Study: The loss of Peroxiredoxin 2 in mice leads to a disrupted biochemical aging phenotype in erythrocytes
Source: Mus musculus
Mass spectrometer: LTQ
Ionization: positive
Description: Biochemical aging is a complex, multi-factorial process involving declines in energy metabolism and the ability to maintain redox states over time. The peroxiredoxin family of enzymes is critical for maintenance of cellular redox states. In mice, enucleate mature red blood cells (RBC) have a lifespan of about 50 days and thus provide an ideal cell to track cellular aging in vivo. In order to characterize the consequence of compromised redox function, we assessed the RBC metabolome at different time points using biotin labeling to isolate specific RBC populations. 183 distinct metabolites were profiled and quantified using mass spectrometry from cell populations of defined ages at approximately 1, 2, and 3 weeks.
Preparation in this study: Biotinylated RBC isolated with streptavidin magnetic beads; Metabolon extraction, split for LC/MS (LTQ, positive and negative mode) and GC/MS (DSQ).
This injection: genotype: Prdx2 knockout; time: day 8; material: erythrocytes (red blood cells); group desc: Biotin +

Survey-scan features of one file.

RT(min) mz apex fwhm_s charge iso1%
5.25 710.5 2.0e4 5 - -
5.25 530.2 1.9e4 5 - -
5.25 683.5 1.5e4 2 - -
5.25 809.1 8.3e4 5 - -
5.25 825.5 6.7e4 3 - -
5.25 824.7 6.1e4 3 - -
5.25 259.2 5.6e4 4 - -
5.25 807.9 5.0e4 3 - -
5.25 796.5 4.9e4 2 - -
5.25 428.1 4.6e4 2 - -
5.25 393.2 4.5e4 3 - -
5.25 758.6 3.8e4 3 - -
5.25 415.4 3.8e4 3 - -
5.25 818.1 3.7e4 2 - -
5.25 528.1 3.5e4 3 - -
5.25 416.7 3.3e4 2 - -
5.25 334.2 3.3e4 7 - -
5.25 733.4 3.1e4 5 - -
5.25 597.5 3.1e4 3 - -
5.25 738.6 2.7e4 3 - -
5.25 646.9 2.6e4 3 - -
5.25 820.2 2.5e4 2 - -
5.25 785.0 2.4e4 7 - -
5.25 485.2 2.3e4 9 - -
5.25 569.2 2.2e4 3 - -
5.25 509.3 2.1e4 3 - -
5.25 502.3 1.9e4 4 - -
5.25 850.5 1.7e4 4 - -
5.25 566.6 1.6e4 5 - -
5.25 735.5 1.5e4 3 - -
5.25 561.0 1.5e4 3 - -
5.26 833.5 8.4e4 4 - -
5.26 737.5 3.4e4 3 - -
5.26 572.2 3.1e4 3 1 59
5.26 647.8 2.9e4 3 - -
5.26 350.1 2.8e4 3 - -
5.26 351.2 2.3e4 4 - -
5.26 527.3 2.2e4 3 - -
5.26 614.2 2.0e4 6 - -
5.26 570.2 1.9e4 3 - -
5.26 518.3 1.9e4 4 - -
5.26 226.1 1.5e4 3 - -
5.26 692.4 1.2e4 2 - -
5.27 272.2 8.5e4 2 - -
5.27 255.2 4.0e4 4 - -
5.27 832.5 3.6e4 7 - -
5.27 281.2 3.1e4 3 - -
5.27 643.3 2.2e4 3 - -
5.27 190.2 2.0e4 17 - -
5.27 702.5 1.8e4 3 - -
5.27 222.3 1.7e4 9 - -
5.27 497.9 1.7e4 3 - -
5.27 663.7 1.7e4 2 - -
5.27 196.1 5.4e4 14 - -
5.27 767.5 4.6e4 3 - -
5.27 788.3 4.0e4 4 - -
5.27 585.7 2.7e4 3 - -
5.27 100.2 2.6e4 30 - -
5.27 306.4 2.4e4 2 - -
5.27 694.7 2.4e4 6 - -
5.27 704.3 2.0e4 4 - -
5.27 677.6 1.7e4 3 - -
5.27 773.8 1.7e4 3 - -
5.27 560.1 1.3e4 3 - -
5.28 826.5 7.7e4 2 - -
5.28 805.5 7.4e4 6 1 51
5.28 438.0 7.2e4 5 - -
5.28 753.7 6.1e4 2 - -
5.28 756.6 5.8e4 3 - -
5.28 227.2 5.8e4 5 - -
5.28 750.8 5.7e4 3 1 61
5.28 611.5 4.2e4 5 - -
5.28 481.3 3.5e4 14 - -
5.28 807.3 3.2e4 5 - -
5.28 745.5 3.1e4 3 - -
5.28 641.4 3.0e4 5 - -
5.28 841.1 2.9e4 3 - -
5.28 178.2 2.7e4 25 - -
5.28 903.6 2.6e4 4 - -
5.28 744.3 2.4e4 5 - -
5.28 623.2 1.8e4 5 - -
5.28 118.3 1.2e4 3 - -
5.29 289.2 4.6e4 10 - -
5.29 837.2 4.3e4 6 - -
5.29 650.3 3.9e4 2 - -
5.29 174.2 3.4e4 31 - -
5.29 780.4 3.1e4 8 - -
5.29 850.6 3.0e4 4 - -
5.29 214.2 2.6e4 3 - -
5.29 878.4 2.4e4 5 - -
5.29 595.1 2.3e4 6 - -
5.29 596.3 2.2e4 3 - -
5.29 639.2 1.6e4 8 - -
5.29 278.4 8.9e4 3 - -
5.29 866.9 7.7e4 4 1 55
5.29 712.4 4.6e4 7 - -
5.29 547.3 3.6e4 4 - -
5.29 792.9 3.4e4 4 - -
5.29 594.0 2.7e4 4 - -
5.29 874.7 2.6e4 5 - -
